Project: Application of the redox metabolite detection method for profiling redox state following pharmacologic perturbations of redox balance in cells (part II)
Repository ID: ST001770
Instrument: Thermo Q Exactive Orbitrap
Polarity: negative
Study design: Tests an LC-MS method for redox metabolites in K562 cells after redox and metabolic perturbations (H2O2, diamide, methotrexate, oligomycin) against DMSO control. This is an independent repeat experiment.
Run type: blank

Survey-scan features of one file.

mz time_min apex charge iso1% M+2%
272.883 0.08 7.5e4 - - -
314.886 0.08 3.5e4 - - -
244.985 0.11 4.5e4 - - -
166.054 0.13 1.1e6 - - -
130.931 0.13 2.7e5 - - -
141.938 0.13 4.5e4 - - -
194.057 0.13 3.2e4 - - -
132.930 0.16 1.3e5 - - -
137.941 0.18 1.0e6 - - -
184.938 0.18 1.4e5 - - -
290.029 0.25 3.3e4 - - -
166.054 0.28 1.1e6 - - -
99.020 0.28 3.3e4 - - -
73.030 0.31 4.3e5 - - -
290.902 0.31 4.7e4 - - -
134.986 0.36 4.0e4 - - -
156.895 0.36 3.6e4 - - -
310.878 0.36 3.4e4 - - -
93.018 0.36 3.3e4 - - -
166.054 0.38 1.1e6 - - -
91.022 0.38 6.6e5 - - -
224.931 0.38 6.9e4 - - -
149.061 0.38 3.2e4 - - -
93.019 0.41 3.3e4 - - -
294.904 0.46 6.3e4 - - -
99.020 0.46 3.5e4 - - -
91.022 0.48 7.1e5 - - -
81.046 0.48 6.3e5 - - -
216.124 0.51 3.7e4 - - -
184.968 0.51 3.7e4 - - -
143.035 0.51 3.4e4 - - -
170.082 0.51 3.3e4 - - -
163.040 0.51 3.2e4 - - -
135.030 0.53 3.6e4 - - -
211.145 0.53 3.6e4 - - -
166.054 0.56 1.3e6 - - -
156.943 0.56 6.8e4 - - -
312.011 0.56 5.8e4 - - -
207.103 0.56 3.4e4 - - -
123.902 0.58 1.0e5 - - -
133.014 0.61 3.5e4 - - -
334.897 0.65 3.5e4 - - -
236.105 0.66 4.2e4 - - -
93.019 0.66 3.8e4 - - -
107.934 0.66 3.8e4 - - -
151.077 0.66 3.8e4 - - -
355.188 0.66 3.3e4 - - -
91.022 0.68 6.9e5 - - -
228.932 0.68 1.8e5 - - -
244.906 0.68 7.4e4 - - -
250.037 0.68 3.6e4 - - -
197.118 0.68 3.6e4 - - -
125.097 0.68 3.5e4 - - -
182.964 0.68 3.5e4 - - -
134.986 0.68 3.2e4 - - -
122.033 0.71 4.2e4 - - -
81.046 0.73 5.9e5 - - -
272.019 0.73 4.8e4 - - -
377.984 0.73 4.1e4 - - -
145.087 0.73 3.2e4 - - -
207.012 0.76 3.2e4 - - -
91.022 0.78 6.9e5 - - -
148.924 0.78 3.8e4 - - -
186.934 0.81 5.5e4 - - -
224.878 0.81 3.7e4 - - -
135.945 0.83 3.3e6 1 3 39
110.000 0.83 5.6e5 - - -
112.986 0.83 2.8e5 - - -
94.005 0.83 2.3e5 - - -
139.938 0.83 1.8e5 - - -
154.943 0.83 1.2e5 - - -
146.000 0.83 1.1e5 - - -
129.989 0.83 1.0e5 - - -
112.999 0.83 9.6e4 - - -
107.942 0.83 8.6e4 - - -
167.932 0.83 8.5e4 - - -
134.036 0.83 7.4e4 - - -
138.031 0.83 4.8e4 - - -
148.052 0.83 4.7e4 - - -
141.938 0.83 4.7e4 - - -
156.941 0.83 4.5e4 - - -
92.025 0.83 4.5e4 - - -
248.080 0.83 4.4e4 - - -
176.047 0.83 4.3e4 - - -
121.004 0.83 4.1e4 - - -
173.046 0.83 4.0e4 - - -
151.051 0.83 3.9e4 - - -
273.076 0.83 3.9e4 - - -
107.025 0.83 3.8e4 - - -
99.020 0.83 3.4e4 - - -
269.916 0.83 3.2e4 - - -
159.031 0.86 5.1e4 - - -
108.020 0.86 4.7e4 - - -
125.036 0.86 3.9e4 - - -
201.077 0.86 3.8e4 - - -
127.015 0.86 3.8e4 - - -
137.995 0.86 3.8e4 - - -
141.056 0.86 3.6e4 - - -
166.054 0.88 1.1e6 - - -
81.046 0.88 6.4e5 - - -
146.966 0.88 4.7e5 - - -
341.110 0.88 1.7e5 - - -
145.124 0.88 4.0e4 - - -
121.041 0.88 3.2e4 - - -
145.087 0.90 3.3e4 - - -
251.032 0.93 3.9e4 - - -
141.021 0.93 3.6e4 - - -
180.990 0.93 3.4e4 - - -
152.046 0.93 3.2e4 - - -
133.945 0.95 3.8e5 - - -
122.036 0.95 1.7e5 - - -
106.041 0.95 1.0e5 - - -
294.831 0.95 8.7e4 - - -
121.052 0.95 6.3e4 - - -
136.052 0.95 5.7e4 - - -
123.056 0.95 5.5e4 - - -
159.948 0.95 5.3e4 - - -
132.057 0.95 3.8e4 - - -
123.020 0.95 3.7e4 - - -
101.981 0.95 3.6e4 - - -
213.067 0.95 3.3e4 - - -
201.077 0.95 3.2e4 - - -
175.062 0.95 3.2e4 - - -
159.894 0.98 3.4e4 - - -
337.050 0.98 3.2e4 - - -
82.049 1.00 3.3e4 - - -
83.025 1.04 3.7e5 - - -
146.966 1.04 3.6e5 - - -
161.914 1.04 2.7e5 - - -
125.929 1.04 2.5e5 - - -
107.036 1.04 2.3e5 - - -
131.037 1.04 2.3e5 - - -
86.000 1.04 2.2e5 - - -
151.026 1.04 1.8e5 - - -
82.954 1.04 1.8e5 - - -
84.951 1.04 8.1e4 - - -
316.890 1.04 7.4e4 - - -
99.926 1.04 7.0e4 - - -
105.989 1.04 6.4e4 - - -
136.943 1.04 6.0e4 - - -
84.991 1.04 4.4e4 - - -
155.046 1.04 3.5e4 - - -
153.031 1.04 3.2e4 - - -
256.846 1.06 8.2e4 - - -
295.831 1.06 5.0e4 - - -
116.929 1.08 4.1e6 - - -
166.054 1.08 1.2e6 - - -
134.895 1.08 6.6e5 - - -
165.935 1.08 5.7e5 - - -
117.929 1.08 4.6e5 1 10 -
216.854 1.08 3.6e5 - - -
118.005 1.08 2.5e5 - - -
114.934 1.08 2.0e5 - - -
138.911 1.08 2.0e5 - - -
136.892 1.08 1.8e5 - - -
294.832 1.08 1.3e5 - - -
118.927 1.08 1.2e5 - - -
178.903 1.08 1.2e5 - - -
201.906 1.08 1.2e5 - - -
217.854 1.08 8.6e4 - - -
272.883 1.08 7.4e4 1 28 -
115.921 1.08 7.2e4 - - -
135.895 1.08 6.9e4 - - -
156.921 1.08 6.7e4 - - -
105.960 1.08 4.4e4 - - -
183.031 1.08 4.2e4 - - -
138.944 1.08 3.9e4 - - -
138.031 1.08 3.8e4 - - -
223.888 1.08 3.5e4 - - -
143.035 1.08 3.5e4 - - -
93.019 1.08 3.3e4 - - -
238.913 1.08 3.2e4 - - -
169.929 1.08 3.2e4 - - -
328.017 1.11 3.4e4 - - -
144.976 1.11 3.2e4 - - -
166.016 1.22 5.0e4 - - -
113.036 1.26 3.5e4 - - -
148.052 1.26 3.4e4 - - -
166.054 1.30 1.3e6 - - -
146.966 1.30 3.6e5 - - -
117.929 1.30 3.2e5 - - -
197.082 1.30 3.2e4 - - -
81.046 1.33 6.2e5 - - -
156.943 1.37 7.2e4 - - -
207.945 1.37 4.2e4 - - -
131.036 1.40 7.2e4 - - -
244.875 1.40 6.2e4 - - -
101.981 1.40 3.6e4 - - -
141.938 1.44 3.4e4 - - -
134.036 1.48 3.2e4 - - -
81.046 1.51 6.4e5 1 5 -
146.966 1.55 3.4e5 - - -
149.010 1.62 5.1e4 - - -
127.040 1.62 4.5e4 - - -
298.047 1.62 3.6e4 - - -
240.059 1.64 5.0e4 - - -
241.057 1.64 4.5e4 - - -
81.046 1.66 5.8e5 - - -
239.060 1.66 4.7e5 - - -
313.079 1.66 2.4e5 1 22 14
223.029 1.66 2.2e5 - - -
635.482 1.66 1.5e5 1 53 12
371.067 1.66 5.9e4 - - -
651.477 1.66 4.6e4 - - -
698.480 1.66 4.5e4 1 72 -
695.432 1.66 4.1e4 1 52 -
167.038 1.66 4.1e4 - - -
207.103 1.66 3.3e4 - - -
298.943 1.73 6.5e5 - - -
131.037 1.73 7.5e4 - - -
147.030 1.73 3.7e4 - - -
313.239 1.73 3.2e4 - - -
369.981 1.77 7.3e5 1 10 4
271.228 1.77 4.0e4 - - -
269.212 1.80 4.6e4 - - -
422.997 1.80 3.7e4 - - -
195.139 1.80 3.4e4 - - -
197.155 1.84 1.8e5 - - -
225.150 1.84 9.7e4 - - -
239.129 1.84 7.1e4 - - -
309.172 1.84 4.9e4 - - -
248.080 1.84 3.7e4 - - -
257.140 1.84 3.6e4 - - -
241.145 1.86 3.7e5 1 15 -
94.981 1.88 1.3e6 - - -
185.155 1.88 2.1e5 1 11 -
269.140 1.88 1.9e5 1 18 -
267.160 1.88 1.1e5 1 17 -
156.943 1.88 7.6e4 - - -
125.097 1.88 4.0e4 - - -
170.082 1.88 3.6e4 - - -
171.139 1.91 9.2e5 1 9 -
209.155 1.91 1.1e5 - - -
211.134 1.91 9.2e4 - - -
283.256 1.91 4.3e4 - - -
146.926 1.91 3.9e4 - - -
417.976 1.91 3.6e4 - - -
272.883 1.91 3.6e4 - - -
183.139 1.91 3.2e4 - - -
253.145 1.93 2.3e5 1 11 -
157.124 1.95 1.4e7 1 10 -
73.030 1.95 4.4e5 1 5 -
149.010 1.95 5.6e4 - - -
109.942 1.95 3.6e4 - - -
198.955 1.95 3.4e4 - - -
92.025 1.95 3.3e4 - - -
166.054 1.99 1.4e6 - - -
165.041 1.99 9.6e5 1 3 7
99.045 1.99 4.7e4 - - -
172.958 1.99 4.4e4 - - -
221.082 1.99 3.6e4 - - -
143.108 2.02 1.8e6 - - -
173.118 2.02 3.1e5 - - -
131.036 2.02 5.3e4 - - -
215.165 2.02 4.1e4 - - -
94.981 2.06 1.2e6 - - -
225.008 2.10 6.4e4 - - -
135.895 2.10 4.0e4 - - -
109.077 2.10 3.8e4 - - -
166.054 2.13 1.4e6 - - -
129.092 2.13 7.0e5 1 9 -
244.986 2.13 5.3e4 - - -
112.004 2.13 3.3e4 - - -
81.046 2.17 6.9e5 - - -
100.986 2.17 3.3e5 - - -
270.252 2.17 3.2e4 - - -
216.124 2.20 7.0e4 - - -
163.077 2.20 6.1e4 - - -
187.134 2.20 5.3e4 - - -
152.072 2.20 3.7e4 - - -
145.087 2.20 3.6e4 - - -
115.076 2.24 6.6e5 - - -
309.102 2.24 6.0e4 - - -
156.943 2.28 8.8e4 - - -
74.994 2.28 3.9e4 - - -
143.035 2.31 3.9e4 - - -
130.051 2.35 3.9e4 - - -
166.054 2.42 1.4e6 - - -
100.986 2.42 3.4e5 - - -
105.960 2.42 3.8e4 - - -
155.072 2.46 5.4e4 - - -
187.061 2.46 3.3e4 - - -
81.046 2.50 5.8e5 - - -
250.037 2.53 4.5e4 - - -
125.900 2.53 4.1e4 - - -
140.966 2.53 3.5e4 - - -
149.001 2.53 3.4e4 - - -
201.906 2.53 3.2e4 - - -
197.118 2.53 3.2e4 - - -
106.041 2.53 3.2e4 - - -
135.945 2.57 9.4e5 - - -
143.035 2.57 3.4e4 - - -
91.022 2.61 2.4e6 1 3 4
74.991 2.61 1.9e5 - - -
92.022 2.61 1.0e5 - - -
131.071 2.61 3.9e4 - - -
131.036 2.61 3.5e4 - - -
193.087 2.64 4.5e4 - - -
93.001 2.64 4.3e4 - - -
134.072 2.64 4.0e4 - - -
169.135 2.64 3.8e4 - - -
191.129 2.64 3.3e4 - - -
141.056 2.68 3.5e4 - - -
101.061 2.71 2.4e5 - - -
131.036 2.71 4.3e4 - - -
100.986 2.75 3.3e5 - - -
136.892 2.75 5.0e4 - - -
227.129 2.77 3.2e4 - - -
269.212 2.90 3.7e4 - - -
290.902 2.90 3.6e4 - - -
197.155 2.90 3.4e4 - - -
121.030 2.93 5.4e5 - - -
107.934 2.93 5.3e4 - - -
170.082 2.93 3.7e4 - - -
122.025 2.93 3.6e4 - - -
139.077 2.93 3.4e4 - - -
81.046 2.97 5.6e5 - - -
156.943 2.97 9.0e4 - - -
112.040 2.97 3.3e4 - - -
207.012 3.01 3.7e4 - - -
73.029 3.04 4.4e5 - - -
103.040 3.04 4.1e4 - - -
166.054 3.08 1.6e6 - - -
122.968 3.08 3.0e5 - - -
94.993 3.08 1.8e5 - - -
154.960 3.08 3.4e4 - - -
91.040 3.12 4.8e4 - - -
195.906 3.12 4.1e4 - - -
130.051 3.12 3.8e4 - - -
91.022 3.19 7.4e5 - - -
107.050 3.19 3.8e4 - - -
145.124 3.22 4.1e4 - - -
146.966 3.26 2.7e5 - - -
265.164 3.26 4.1e4 - - -
131.036 3.26 3.8e4 - - -
125.097 3.26 3.6e4 - - -
125.061 3.26 3.2e4 - - -
166.054 3.30 1.5e6 - - -
154.960 3.30 3.5e4 - - -
180.990 3.30 3.3e4 - - -
224.916 3.30 3.2e4 - - -
73.029 3.33 4.3e5 1 5 -
122.968 3.37 3.2e5 - - -
213.150 3.37 3.8e4 - - -
100.986 3.41 3.4e5 - - -
116.934 3.41 3.3e4 - - -
131.037 3.41 3.2e4 - - -
156.943 3.44 9.5e4 - - -
168.999 3.44 5.0e4 - - -
100.986 3.52 3.7e5 - - -
134.072 3.52 4.1e4 - - -
73.030 3.55 4.5e5 - - -
125.900 3.55 3.5e4 - - -
166.054 3.59 1.5e6 - - -
115.076 3.59 4.1e5 1 9 -
236.174 3.59 3.5e4 - - -
91.022 3.63 7.3e5 - - -
93.019 3.63 3.2e4 - - -
156.943 3.66 8.7e4 - - -
168.030 3.66 4.5e4 - - -
207.945 3.66 3.5e4 - - -
273.917 3.66 3.2e4 - - -
116.929 3.70 8.5e5 - - -
115.076 3.70 3.9e5 - - -
221.082 3.70 3.9e4 - - -
166.054 3.73 1.7e6 - - -
94.981 3.73 1.3e6 - - -
81.046 3.77 6.1e5 - - -
156.943 3.84 9.1e4 - - -
105.960 3.84 4.0e4 - - -
197.118 3.84 3.3e4 - - -
122.968 3.92 3.3e5 - - -
277.145 3.92 3.7e4 - - -
125.900 3.92 3.6e4 - - -
207.103 3.95 3.8e4 - - -
187.061 3.95 3.3e4 - - -
123.902 3.99 1.0e5 - - -
106.041 3.99 3.5e4 - - -
236.105 3.99 3.5e4 - - -
91.022 4.03 7.6e5 - - -
394.966 4.03 5.0e5 1 20 11
73.030 4.03 5.0e5 - - -
121.030 4.03 4.4e5 - - -
257.982 4.03 1.7e5 1 17 9
82.049 4.03 4.1e4 - - -
306.986 4.03 3.7e4 - - -
151.077 4.03 3.7e4 - - -
172.106 4.06 4.6e4 - - -
416.948 4.06 3.7e4 - - -
166.016 4.14 3.8e4 - - -
103.040 4.14 3.6e4 - - -
197.155 4.14 3.4e4 - - -
100.986 4.17 3.5e5 - - -
156.943 4.21 8.2e4 - - -
81.046 4.25 6.6e5 - - -
144.976 4.28 5.2e4 - - -
143.108 4.32 8.3e5 - - -
115.076 4.32 4.0e5 - - -
135.971 4.39 3.6e5 - - -
131.035 4.39 4.2e4 - - -
